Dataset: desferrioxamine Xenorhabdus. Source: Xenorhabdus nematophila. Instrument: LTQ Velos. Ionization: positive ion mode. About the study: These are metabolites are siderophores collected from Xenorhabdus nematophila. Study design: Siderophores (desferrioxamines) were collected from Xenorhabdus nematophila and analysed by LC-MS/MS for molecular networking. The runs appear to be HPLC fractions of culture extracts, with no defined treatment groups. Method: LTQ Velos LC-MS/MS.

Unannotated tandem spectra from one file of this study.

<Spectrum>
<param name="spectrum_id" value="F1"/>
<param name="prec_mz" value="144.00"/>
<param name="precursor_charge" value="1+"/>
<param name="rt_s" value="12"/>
<Mz>117.010 126.968</Mz>
<rel_int>100 14</rel_int>
</Spectrum>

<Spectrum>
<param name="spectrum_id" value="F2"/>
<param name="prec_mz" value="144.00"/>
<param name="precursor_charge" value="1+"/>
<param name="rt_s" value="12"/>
<Mz>117.010 126.968</Mz>
<rel_int>100 15</rel_int>
</Spectrum>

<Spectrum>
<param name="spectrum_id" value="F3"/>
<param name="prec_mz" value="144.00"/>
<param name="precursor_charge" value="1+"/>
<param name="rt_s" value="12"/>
<Mz>117.010 126.968</Mz>
<rel_int>100 15</rel_int>
</Spectrum>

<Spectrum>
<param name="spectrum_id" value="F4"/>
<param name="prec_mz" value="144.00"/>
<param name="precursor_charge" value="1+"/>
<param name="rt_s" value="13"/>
<Mz>117.010 126.968</Mz>
<rel_int>100 15</rel_int>
</Spectrum>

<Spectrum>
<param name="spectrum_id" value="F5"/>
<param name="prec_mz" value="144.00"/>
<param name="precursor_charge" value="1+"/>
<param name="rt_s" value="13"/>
<Mz>117.010 126.968</Mz>
<rel_int>100 15</rel_int>
</Spectrum>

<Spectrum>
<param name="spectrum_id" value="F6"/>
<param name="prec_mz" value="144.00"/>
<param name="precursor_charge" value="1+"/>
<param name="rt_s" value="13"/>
<Mz>117.010 126.968</Mz>
<rel_int>100 15</rel_int>
</Spectrum>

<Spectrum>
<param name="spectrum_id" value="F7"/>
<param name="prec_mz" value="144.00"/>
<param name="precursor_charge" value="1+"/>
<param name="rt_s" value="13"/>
<Mz>117.011 126.975</Mz>
<rel_int>100 15</rel_int>
</Spectrum>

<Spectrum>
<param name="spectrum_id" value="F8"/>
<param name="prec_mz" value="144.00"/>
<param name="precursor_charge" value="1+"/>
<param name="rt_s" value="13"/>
<Mz>117.011 126.970</Mz>
<rel_int>100 15</rel_int>
</Spectrum>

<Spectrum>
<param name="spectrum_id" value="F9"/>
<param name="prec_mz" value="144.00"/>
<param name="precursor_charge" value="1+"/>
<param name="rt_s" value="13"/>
<Mz>117.011 126.970</Mz>
<rel_int>100 15</rel_int>
</Spectrum>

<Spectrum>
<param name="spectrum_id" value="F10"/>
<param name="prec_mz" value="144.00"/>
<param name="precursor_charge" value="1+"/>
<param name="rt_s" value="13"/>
<Mz>117.011 126.970</Mz>
<rel_int>100 15</rel_int>
</Spectrum>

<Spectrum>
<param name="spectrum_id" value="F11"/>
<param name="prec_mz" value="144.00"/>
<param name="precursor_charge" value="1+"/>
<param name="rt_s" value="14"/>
<Mz>117.011 126.971</Mz>
<rel_int>100 15</rel_int>
</Spectrum>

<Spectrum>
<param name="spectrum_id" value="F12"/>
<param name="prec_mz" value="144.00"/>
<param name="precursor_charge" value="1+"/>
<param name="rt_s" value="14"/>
<Mz>117.015 126.986</Mz>
<rel_int>100 15</rel_int>
</Spectrum>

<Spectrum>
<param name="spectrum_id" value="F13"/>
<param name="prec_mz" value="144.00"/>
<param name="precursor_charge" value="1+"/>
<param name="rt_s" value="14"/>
<Mz>117.016 126.987</Mz>
<rel_int>100 14</rel_int>
</Spectrum>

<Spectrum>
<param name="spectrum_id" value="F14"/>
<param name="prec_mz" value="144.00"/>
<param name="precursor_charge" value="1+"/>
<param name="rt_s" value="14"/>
<Mz>117.016 126.987</Mz>
<rel_int>100 14</rel_int>
</Spectrum>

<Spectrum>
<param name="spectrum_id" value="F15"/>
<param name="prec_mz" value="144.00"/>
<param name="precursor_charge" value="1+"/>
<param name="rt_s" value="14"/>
<Mz>117.013 126.991</Mz>
<rel_int>100 14</rel_int>
</Spectrum>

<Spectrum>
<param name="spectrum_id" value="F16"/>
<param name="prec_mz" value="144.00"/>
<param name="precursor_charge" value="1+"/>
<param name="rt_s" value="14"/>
<Mz>117.009 126.989</Mz>
<rel_int>100 16</rel_int>
</Spectrum>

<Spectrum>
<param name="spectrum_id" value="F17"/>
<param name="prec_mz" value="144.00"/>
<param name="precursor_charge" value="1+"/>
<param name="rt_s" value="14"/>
<Mz>117.010 126.990</Mz>
<rel_int>100 15</rel_int>
</Spectrum>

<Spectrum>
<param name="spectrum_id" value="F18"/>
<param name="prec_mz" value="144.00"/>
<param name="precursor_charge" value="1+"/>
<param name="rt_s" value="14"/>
<Mz>117.010 126.990</Mz>
<rel_int>100 15</rel_int>
</Spectrum>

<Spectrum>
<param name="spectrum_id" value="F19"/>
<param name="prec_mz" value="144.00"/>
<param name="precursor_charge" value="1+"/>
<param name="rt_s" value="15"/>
<Mz>117.002 126.977</Mz>
<rel_int>100 14</rel_int>
</Spectrum>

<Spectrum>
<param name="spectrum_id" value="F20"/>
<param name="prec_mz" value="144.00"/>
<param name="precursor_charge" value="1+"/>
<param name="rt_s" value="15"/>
<Mz>117.002 126.977</Mz>
<rel_int>100 14</rel_int>
</Spectrum>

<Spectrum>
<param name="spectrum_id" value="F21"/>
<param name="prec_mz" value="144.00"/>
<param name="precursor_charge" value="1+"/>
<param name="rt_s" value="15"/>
<Mz>117.002 126.979</Mz>
<rel_int>100 14</rel_int>
</Spectrum>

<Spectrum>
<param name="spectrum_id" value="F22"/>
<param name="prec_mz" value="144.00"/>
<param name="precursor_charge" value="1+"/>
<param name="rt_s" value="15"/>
<Mz>117.003 126.980</Mz>
<rel_int>100 14</rel_int>
</Spectrum>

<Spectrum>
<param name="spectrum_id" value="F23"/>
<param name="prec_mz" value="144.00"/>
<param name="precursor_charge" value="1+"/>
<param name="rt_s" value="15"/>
<Mz>117.005 126.982</Mz>
<rel_int>100 16</rel_int>
</Spectrum>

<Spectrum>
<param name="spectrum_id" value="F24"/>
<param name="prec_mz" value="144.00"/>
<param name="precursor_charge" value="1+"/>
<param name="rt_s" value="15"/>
<Mz>117.008 126.982</Mz>
<rel_int>100 15</rel_int>
</Spectrum>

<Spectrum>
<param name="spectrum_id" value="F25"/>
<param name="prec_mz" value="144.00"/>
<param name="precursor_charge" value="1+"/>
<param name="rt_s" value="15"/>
<Mz>117.011 126.983</Mz>
<rel_int>100 15</rel_int>
</Spectrum>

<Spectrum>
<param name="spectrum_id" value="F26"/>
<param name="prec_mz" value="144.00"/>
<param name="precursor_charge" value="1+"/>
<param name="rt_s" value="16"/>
<Mz>117.009 126.977</Mz>
<rel_int>100 15</rel_int>
</Spectrum>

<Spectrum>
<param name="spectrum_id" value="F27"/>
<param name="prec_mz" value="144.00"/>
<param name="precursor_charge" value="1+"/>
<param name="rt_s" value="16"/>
<Mz>117.006 126.975</Mz>
<rel_int>100 16</rel_int>
</Spectrum>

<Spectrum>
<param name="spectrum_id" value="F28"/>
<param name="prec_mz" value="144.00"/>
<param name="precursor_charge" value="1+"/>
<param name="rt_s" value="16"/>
<Mz>117.006 126.976</Mz>
<rel_int>100 16</rel_int>
</Spectrum>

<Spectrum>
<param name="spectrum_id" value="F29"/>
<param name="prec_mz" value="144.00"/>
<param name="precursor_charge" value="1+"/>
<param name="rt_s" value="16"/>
<Mz>117.007 126.982 128.076</Mz>
<rel_int>100 16 3</rel_int>
</Spectrum>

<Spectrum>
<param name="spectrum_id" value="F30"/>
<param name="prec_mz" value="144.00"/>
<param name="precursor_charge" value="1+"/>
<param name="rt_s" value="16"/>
<Mz>117.006 126.980 128.071</Mz>
<rel_int>100 16 3</rel_int>
</Spectrum>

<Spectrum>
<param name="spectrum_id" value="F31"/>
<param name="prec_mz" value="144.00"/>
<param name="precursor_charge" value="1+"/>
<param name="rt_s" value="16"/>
<Mz>117.006 126.981 128.076</Mz>
<rel_int>100 14 3</rel_int>
</Spectrum>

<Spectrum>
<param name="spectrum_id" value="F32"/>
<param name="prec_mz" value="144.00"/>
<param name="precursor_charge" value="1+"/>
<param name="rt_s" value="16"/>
<Mz>117.004 126.984 143.997</Mz>
<rel_int>88 12 100</rel_int>
</Spectrum>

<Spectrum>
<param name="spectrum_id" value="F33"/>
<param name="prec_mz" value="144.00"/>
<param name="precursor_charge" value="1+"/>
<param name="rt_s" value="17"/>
<Mz>117.004 126.984 143.997</Mz>
<rel_int>88 12 100</rel_int>
</Spectrum>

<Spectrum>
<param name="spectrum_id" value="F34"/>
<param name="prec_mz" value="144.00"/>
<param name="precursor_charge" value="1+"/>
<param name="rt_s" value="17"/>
<Mz>117.005 126.985</Mz>
<rel_int>100 15</rel_int>
</Spectrum>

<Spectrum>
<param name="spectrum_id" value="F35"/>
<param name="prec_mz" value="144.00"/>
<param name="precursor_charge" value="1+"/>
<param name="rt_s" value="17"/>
<Mz>117.004 126.986 143.997</Mz>
<rel_int>87 13 100</rel_int>
</Spectrum>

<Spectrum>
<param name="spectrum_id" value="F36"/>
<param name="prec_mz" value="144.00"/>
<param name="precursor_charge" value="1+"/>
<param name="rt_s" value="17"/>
<Mz>117.001 126.982</Mz>
<rel_int>100 14</rel_int>
</Spectrum>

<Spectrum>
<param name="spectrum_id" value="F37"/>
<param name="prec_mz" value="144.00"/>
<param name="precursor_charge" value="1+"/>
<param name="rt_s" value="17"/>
<Mz>117.000 126.982</Mz>
<rel_int>100 13</rel_int>
</Spectrum>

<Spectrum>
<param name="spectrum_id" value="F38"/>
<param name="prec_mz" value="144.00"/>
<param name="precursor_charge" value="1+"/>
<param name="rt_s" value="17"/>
<Mz>116.999 126.981</Mz>
<rel_int>100 13</rel_int>
</Spectrum>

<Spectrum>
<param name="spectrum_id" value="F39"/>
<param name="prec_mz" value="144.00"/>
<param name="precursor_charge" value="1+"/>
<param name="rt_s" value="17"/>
<Mz>116.999 126.981</Mz>
<rel_int>100 13</rel_int>
</Spectrum>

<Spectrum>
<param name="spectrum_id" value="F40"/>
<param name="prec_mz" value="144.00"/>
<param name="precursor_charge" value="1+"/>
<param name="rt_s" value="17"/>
<Mz>116.999 126.982</Mz>
<rel_int>100 13</rel_int>
</Spectrum>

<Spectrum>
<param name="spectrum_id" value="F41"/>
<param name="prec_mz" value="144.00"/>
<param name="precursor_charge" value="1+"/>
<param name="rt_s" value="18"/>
<Mz>116.999 126.982</Mz>
<rel_int>100 13</rel_int>
</Spectrum>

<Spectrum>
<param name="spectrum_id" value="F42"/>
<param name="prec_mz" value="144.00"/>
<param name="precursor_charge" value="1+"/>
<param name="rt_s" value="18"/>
<Mz>116.999 126.982</Mz>
<rel_int>100 13</rel_int>
</Spectrum>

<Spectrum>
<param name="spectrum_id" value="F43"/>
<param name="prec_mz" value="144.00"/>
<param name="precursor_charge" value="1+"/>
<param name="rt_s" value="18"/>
<Mz>117.003 126.986</Mz>
<rel_int>100 14</rel_int>
</Spectrum>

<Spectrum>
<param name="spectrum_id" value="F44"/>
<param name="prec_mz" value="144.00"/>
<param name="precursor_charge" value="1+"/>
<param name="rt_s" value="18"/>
<Mz>117.001 126.994</Mz>
<rel_int>100 15</rel_int>
</Spectrum>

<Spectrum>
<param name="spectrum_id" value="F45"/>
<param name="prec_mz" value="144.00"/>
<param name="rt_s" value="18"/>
<Mz>117.002 126.989</Mz>
<rel_int>100 15</rel_int>
</Spectrum>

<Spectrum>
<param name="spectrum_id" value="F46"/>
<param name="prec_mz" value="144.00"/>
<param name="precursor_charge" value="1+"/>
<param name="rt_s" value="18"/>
<Mz>117.006 126.990</Mz>
<rel_int>100 15</rel_int>
</Spectrum>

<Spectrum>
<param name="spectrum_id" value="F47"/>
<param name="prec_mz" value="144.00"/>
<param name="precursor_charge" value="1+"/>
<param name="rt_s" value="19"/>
<Mz>117.006 126.991</Mz>
<rel_int>100 15</rel_int>
</Spectrum>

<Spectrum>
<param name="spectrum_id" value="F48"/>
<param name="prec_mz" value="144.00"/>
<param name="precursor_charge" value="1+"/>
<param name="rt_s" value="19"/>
<Mz>117.006 126.991</Mz>
<rel_int>100 15</rel_int>
</Spectrum>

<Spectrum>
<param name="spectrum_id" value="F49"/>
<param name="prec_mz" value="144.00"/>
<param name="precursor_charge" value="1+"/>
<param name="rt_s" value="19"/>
<Mz>117.007 126.991</Mz>
<rel_int>100 15</rel_int>
</Spectrum>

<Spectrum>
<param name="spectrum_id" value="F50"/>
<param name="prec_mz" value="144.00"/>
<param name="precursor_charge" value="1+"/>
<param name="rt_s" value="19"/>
<Mz>117.014 126.987</Mz>
<rel_int>100 15</rel_int>
</Spectrum>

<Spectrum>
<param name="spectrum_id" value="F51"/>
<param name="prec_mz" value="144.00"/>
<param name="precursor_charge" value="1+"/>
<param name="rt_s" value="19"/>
<Mz>117.023 126.989</Mz>
<rel_int>100 16</rel_int>
</Spectrum>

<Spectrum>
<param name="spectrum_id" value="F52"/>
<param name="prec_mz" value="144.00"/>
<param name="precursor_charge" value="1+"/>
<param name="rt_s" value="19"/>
<Mz>117.024 126.991</Mz>
<rel_int>100 16</rel_int>
</Spectrum>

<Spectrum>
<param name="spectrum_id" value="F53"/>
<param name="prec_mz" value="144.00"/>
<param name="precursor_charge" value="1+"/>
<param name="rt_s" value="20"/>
<Mz>117.022 126.992</Mz>
<rel_int>100 16</rel_int>
</Spectrum>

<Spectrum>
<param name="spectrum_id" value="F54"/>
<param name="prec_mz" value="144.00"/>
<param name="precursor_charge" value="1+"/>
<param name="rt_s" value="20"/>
<Mz>117.021 126.991</Mz>
<rel_int>100 16</rel_int>
</Spectrum>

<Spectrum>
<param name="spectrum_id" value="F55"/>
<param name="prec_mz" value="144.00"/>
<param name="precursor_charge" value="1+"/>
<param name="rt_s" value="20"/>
<Mz>117.021 126.991</Mz>
<rel_int>100 16</rel_int>
</Spectrum>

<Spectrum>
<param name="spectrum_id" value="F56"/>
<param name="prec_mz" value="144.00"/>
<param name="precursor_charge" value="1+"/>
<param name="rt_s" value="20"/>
<Mz>117.021 126.992</Mz>
<rel_int>100 16</rel_int>
</Spectrum>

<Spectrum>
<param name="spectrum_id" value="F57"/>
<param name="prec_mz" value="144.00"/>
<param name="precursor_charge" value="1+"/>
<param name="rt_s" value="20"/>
<Mz>117.021 126.992</Mz>
<rel_int>100 16</rel_int>
</Spectrum>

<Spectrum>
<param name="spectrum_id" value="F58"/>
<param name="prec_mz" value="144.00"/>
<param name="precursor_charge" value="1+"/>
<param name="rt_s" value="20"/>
<Mz>117.022 126.992</Mz>
<rel_int>100 16</rel_int>
</Spectrum>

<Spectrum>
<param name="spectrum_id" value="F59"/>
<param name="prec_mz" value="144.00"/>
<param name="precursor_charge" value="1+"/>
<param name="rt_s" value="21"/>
<Mz>117.022 126.992</Mz>
<rel_int>100 16</rel_int>
</Spectrum>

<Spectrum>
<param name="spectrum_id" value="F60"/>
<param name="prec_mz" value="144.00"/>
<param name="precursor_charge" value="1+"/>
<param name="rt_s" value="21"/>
<Mz>117.012 126.994</Mz>
<rel_int>100 16</rel_int>
</Spectrum>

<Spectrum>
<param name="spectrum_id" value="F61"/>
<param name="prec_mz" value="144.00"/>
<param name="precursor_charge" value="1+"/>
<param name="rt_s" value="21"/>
<Mz>117.017 126.988 143.999</Mz>
<rel_int>88 14 100</rel_int>
</Spectrum>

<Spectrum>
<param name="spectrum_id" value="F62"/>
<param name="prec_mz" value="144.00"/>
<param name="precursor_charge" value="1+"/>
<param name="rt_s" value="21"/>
<Mz>117.018 126.990 144.003</Mz>
<rel_int>85 13 100</rel_int>
</Spectrum>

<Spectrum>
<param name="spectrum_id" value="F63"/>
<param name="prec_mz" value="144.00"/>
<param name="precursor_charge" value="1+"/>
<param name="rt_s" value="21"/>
<Mz>117.018 126.990 144.002</Mz>
<rel_int>85 13 100</rel_int>
</Spectrum>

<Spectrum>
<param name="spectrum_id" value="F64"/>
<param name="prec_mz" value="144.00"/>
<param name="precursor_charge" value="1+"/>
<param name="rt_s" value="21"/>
<Mz>117.008 126.985</Mz>
<rel_int>100 15</rel_int>
</Spectrum>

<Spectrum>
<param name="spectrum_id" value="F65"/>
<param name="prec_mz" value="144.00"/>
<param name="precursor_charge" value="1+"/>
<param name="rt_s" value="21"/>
<Mz>117.000 127.051 143.997</Mz>
<rel_int>87 14 100</rel_int>
</Spectrum>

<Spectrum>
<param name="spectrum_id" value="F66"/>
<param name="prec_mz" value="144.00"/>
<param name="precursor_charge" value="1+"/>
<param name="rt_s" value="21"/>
<Mz>117.000 127.051 143.997</Mz>
<rel_int>87 14 100</rel_int>
</Spectrum>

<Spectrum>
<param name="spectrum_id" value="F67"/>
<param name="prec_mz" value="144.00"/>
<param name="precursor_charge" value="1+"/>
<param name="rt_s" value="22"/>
<Mz>116.991 127.066</Mz>
<rel_int>100 15</rel_int>
</Spectrum>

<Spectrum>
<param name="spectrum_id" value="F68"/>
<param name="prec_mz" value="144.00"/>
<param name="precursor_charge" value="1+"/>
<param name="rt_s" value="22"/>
<Mz>116.995 127.067</Mz>
<rel_int>100 15</rel_int>
</Spectrum>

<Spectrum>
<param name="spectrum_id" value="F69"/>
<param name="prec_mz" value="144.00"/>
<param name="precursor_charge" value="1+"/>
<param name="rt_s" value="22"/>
<Mz>116.995 127.068</Mz>
<rel_int>100 15</rel_int>
</Spectrum>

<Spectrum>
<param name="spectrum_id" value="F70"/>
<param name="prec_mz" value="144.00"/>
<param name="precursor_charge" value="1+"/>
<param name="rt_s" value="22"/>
<Mz>116.995 127.068</Mz>
<rel_int>100 15</rel_int>
</Spectrum>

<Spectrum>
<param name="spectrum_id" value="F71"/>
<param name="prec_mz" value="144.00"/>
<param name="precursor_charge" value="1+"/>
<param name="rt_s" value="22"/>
<Mz>116.995 126.995</Mz>
<rel_int>100 16</rel_int>
</Spectrum>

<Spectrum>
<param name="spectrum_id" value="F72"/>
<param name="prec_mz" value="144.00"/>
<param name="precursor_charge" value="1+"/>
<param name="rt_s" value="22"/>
<Mz>116.995 126.995</Mz>
<rel_int>100 16</rel_int>
</Spectrum>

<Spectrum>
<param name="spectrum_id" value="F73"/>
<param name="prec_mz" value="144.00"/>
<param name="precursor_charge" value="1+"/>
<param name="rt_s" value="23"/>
<Mz>116.995 126.995</Mz>
<rel_int>100 16</rel_int>
</Spectrum>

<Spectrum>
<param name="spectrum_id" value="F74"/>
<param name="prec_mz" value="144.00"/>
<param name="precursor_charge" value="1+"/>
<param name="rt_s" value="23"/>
<Mz>116.991 126.987 144.002</Mz>
<rel_int>100 16 96</rel_int>
</Spectrum>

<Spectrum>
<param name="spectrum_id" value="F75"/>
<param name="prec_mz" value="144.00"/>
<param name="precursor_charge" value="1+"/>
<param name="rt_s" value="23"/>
<Mz>116.996 126.987</Mz>
<rel_int>100 15</rel_int>
</Spectrum>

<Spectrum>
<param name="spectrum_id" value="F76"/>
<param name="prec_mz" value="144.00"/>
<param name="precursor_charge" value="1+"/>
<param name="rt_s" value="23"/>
<Mz>116.996 126.987 127.967</Mz>
<rel_int>100 15 3</rel_int>
</Spectrum>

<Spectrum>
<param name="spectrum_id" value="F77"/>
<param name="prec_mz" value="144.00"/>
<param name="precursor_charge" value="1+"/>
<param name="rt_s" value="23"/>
<Mz>116.996 126.987 127.967</Mz>
<rel_int>100 15 3</rel_int>
</Spectrum>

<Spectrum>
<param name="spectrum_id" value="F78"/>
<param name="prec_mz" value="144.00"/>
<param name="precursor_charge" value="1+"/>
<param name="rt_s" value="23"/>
<Mz>116.996 126.984 127.999</Mz>
<rel_int>100 15 3</rel_int>
</Spectrum>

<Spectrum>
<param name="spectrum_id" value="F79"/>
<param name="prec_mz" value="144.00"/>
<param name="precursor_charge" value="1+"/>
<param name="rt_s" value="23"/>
<Mz>116.996 126.988 128.000</Mz>
<rel_int>100 14 3</rel_int>
</Spectrum>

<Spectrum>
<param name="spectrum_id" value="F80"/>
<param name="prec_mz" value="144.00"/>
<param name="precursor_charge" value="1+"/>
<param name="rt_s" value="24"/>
<Mz>116.995 126.986 127.998</Mz>
<rel_int>100 14 3</rel_int>
</Spectrum>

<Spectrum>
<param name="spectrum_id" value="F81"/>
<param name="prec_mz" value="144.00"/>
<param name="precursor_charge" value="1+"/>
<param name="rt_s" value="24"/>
<Mz>116.996 126.984 128.006</Mz>
<rel_int>100 14 4</rel_int>
</Spectrum>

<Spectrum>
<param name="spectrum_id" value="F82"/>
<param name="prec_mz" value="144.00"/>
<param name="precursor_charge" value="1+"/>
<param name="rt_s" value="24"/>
<Mz>117.006 126.978 128.006</Mz>
<rel_int>100 14 3</rel_int>
</Spectrum>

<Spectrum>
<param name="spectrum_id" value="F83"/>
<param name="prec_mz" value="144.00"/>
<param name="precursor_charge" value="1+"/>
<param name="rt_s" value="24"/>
<Mz>117.015 126.979</Mz>
<rel_int>100 14</rel_int>
</Spectrum>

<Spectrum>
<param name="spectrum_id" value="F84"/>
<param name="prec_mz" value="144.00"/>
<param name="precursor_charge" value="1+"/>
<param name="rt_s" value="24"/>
<Mz>117.010 126.977</Mz>
<rel_int>100 13</rel_int>
</Spectrum>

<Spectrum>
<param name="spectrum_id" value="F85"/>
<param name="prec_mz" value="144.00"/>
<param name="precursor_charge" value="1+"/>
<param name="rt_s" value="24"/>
<Mz>117.010 126.977</Mz>
<rel_int>100 13</rel_int>
</Spectrum>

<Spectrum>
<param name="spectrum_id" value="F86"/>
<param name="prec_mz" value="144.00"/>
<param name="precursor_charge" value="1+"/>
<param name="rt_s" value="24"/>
<Mz>117.012 126.980 144.004</Mz>
<rel_int>90 12 100</rel_int>
</Spectrum>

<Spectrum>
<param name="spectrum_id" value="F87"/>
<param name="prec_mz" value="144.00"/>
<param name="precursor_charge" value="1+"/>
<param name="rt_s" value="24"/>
<Mz>117.017 126.987</Mz>
<rel_int>100 13</rel_int>
</Spectrum>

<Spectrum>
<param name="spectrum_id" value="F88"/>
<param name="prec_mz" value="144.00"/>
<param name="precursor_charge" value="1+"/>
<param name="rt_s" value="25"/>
<Mz>117.017 126.983 144.003</Mz>
<rel_int>88 12 100</rel_int>
</Spectrum>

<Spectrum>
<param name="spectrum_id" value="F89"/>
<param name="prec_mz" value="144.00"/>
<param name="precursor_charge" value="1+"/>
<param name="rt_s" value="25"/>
<Mz>117.015 126.986</Mz>
<rel_int>100 14</rel_int>
</Spectrum>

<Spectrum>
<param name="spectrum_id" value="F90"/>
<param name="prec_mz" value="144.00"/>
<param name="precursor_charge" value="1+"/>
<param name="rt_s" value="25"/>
<Mz>117.016 126.986</Mz>
<rel_int>100 14</rel_int>
</Spectrum>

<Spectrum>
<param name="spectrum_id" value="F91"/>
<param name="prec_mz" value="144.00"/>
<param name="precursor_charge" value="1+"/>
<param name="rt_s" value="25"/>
<Mz>117.010 126.985</Mz>
<rel_int>100 14</rel_int>
</Spectrum>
